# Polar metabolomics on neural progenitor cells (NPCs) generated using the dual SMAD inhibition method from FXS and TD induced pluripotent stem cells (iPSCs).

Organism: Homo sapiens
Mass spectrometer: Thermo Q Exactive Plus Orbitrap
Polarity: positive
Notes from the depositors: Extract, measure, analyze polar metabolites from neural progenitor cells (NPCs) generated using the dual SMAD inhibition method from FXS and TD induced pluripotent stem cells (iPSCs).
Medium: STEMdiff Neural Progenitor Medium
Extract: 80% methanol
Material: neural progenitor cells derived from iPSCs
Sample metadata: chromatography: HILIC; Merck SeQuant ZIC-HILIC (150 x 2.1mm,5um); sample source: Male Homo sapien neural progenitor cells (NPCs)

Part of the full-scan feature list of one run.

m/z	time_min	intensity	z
233.035	7.82	7.7e5	-
90.055	7.85	1.1e7	-
251.123	7.85	3.3e6	1
195.080	7.85	1.5e6	-
132.091	7.85	1.4e6	-
132.069	7.87	1.8e6	-
131.086	7.87	1.3e6	-
132.072	7.89	8.9e6	-
132.081	7.89	6.7e6	-
114.066	7.89	4.7e6	1
132.083	7.89	3.7e6	-
132.067	7.89	2.8e6	-
132.087	7.89	2.6e6	-
132.061	7.89	2.0e6	-
263.146	7.92	3.6e6	1
336.087	7.92	1.4e6	-
296.066	7.92	1.3e6	-
131.341	7.92	9.7e5	-
132.819	7.92	9.5e5	-
132.077	7.94	1.0e9	1
133.080	7.94	4.6e7	1
133.074	7.94	1.2e7	1
104.107	7.94	2.6e6	-
362.083	7.94	1.5e6	-
284.106	7.94	1.1e6	-
258.110	7.96	1.5e8	1
280.092	7.96	8.9e6	1
83.061	7.96	5.6e6	-
106.087	7.96	1.2e6	-
132.817	7.96	1.0e6	-
131.343	7.96	9.8e5	-
90.055	7.99	5.6e7	1
129.066	8.01	8.5e7	1
147.076	8.01	1.4e7	-
83.061	8.01	7.7e6	-
113.108	8.01	1.4e6	-
111.092	8.01	1.3e6	-
405.209	8.01	8.3e5	-
156.077	8.04	6.2e6	-
178.071	8.04	3.9e6	1
169.058	8.06	7.7e6	-
309.129	8.06	6.4e6	1
331.111	8.06	2.6e6	1
217.129	8.06	1.0e6	-
348.070	8.08	1.6e6	1
170.058	8.11	2.2e6	-
123.055	8.13	3.8e6	1
185.032	8.13	1.5e6	-
170.062	8.13	9.0e5	-
147.069	8.15	4.2e6	-
130.035	8.15	1.8e6	-
686.098	8.15	1.7e6	-
147.066	8.15	1.0e6	-
664.116	8.18	1.3e7	1
110.027	8.18	5.6e6	-
147.071	8.18	5.4e6	-
130.046	8.18	3.7e6	-
146.093	8.18	3.6e6	-
147.059	8.18	2.1e6	-
130.066	8.18	1.5e6	-
130.043	8.18	1.3e6	-
147.947	8.18	1.0e6	-
147.092	8.18	8.2e5	-
101.071	8.20	1.5e7	-
332.561	8.20	4.4e6	-
144.982	8.20	1.5e6	-
147.076	8.22	9.0e8	1
130.050	8.22	7.4e8	1
84.045	8.22	1.4e8	1
148.080	8.22	5.1e7	1
131.053	8.22	4.3e7	1
171.076	8.22	2.6e7	1
101.071	8.22	1.5e7	1
102.055	8.22	3.4e6	-
173.092	8.22	2.1e6	-
85.029	8.22	1.0e6	-
333.063	8.22	8.7e5	-
130.775	8.22	7.8e5	-
84.045	8.25	1.4e8	1
148.073	8.25	6.8e6	1
131.118	8.25	5.4e6	-
315.114	8.25	9.9e5	-
146.213	8.25	9.4e5	-
126.022	8.25	9.3e5	-
156.065	8.25	8.7e5	-
130.773	8.25	8.2e5	-
129.332	8.25	7.6e5	-
151.048	8.27	2.0e6	-
147.057	8.27	1.1e6	-
169.058	8.29	1.6e7	-
152.032	8.29	1.3e6	-
85.048	8.32	3.8e6	-
147.086	8.32	1.1e6	-
191.040	8.32	1.0e6	-
130.058	8.32	8.4e5	-
131.118	8.34	4.5e6	1
365.105	8.34	1.3e6	-
87.056	8.34	1.0e6	-
133.061	8.36	9.1e6	1
88.076	8.36	2.7e6	-
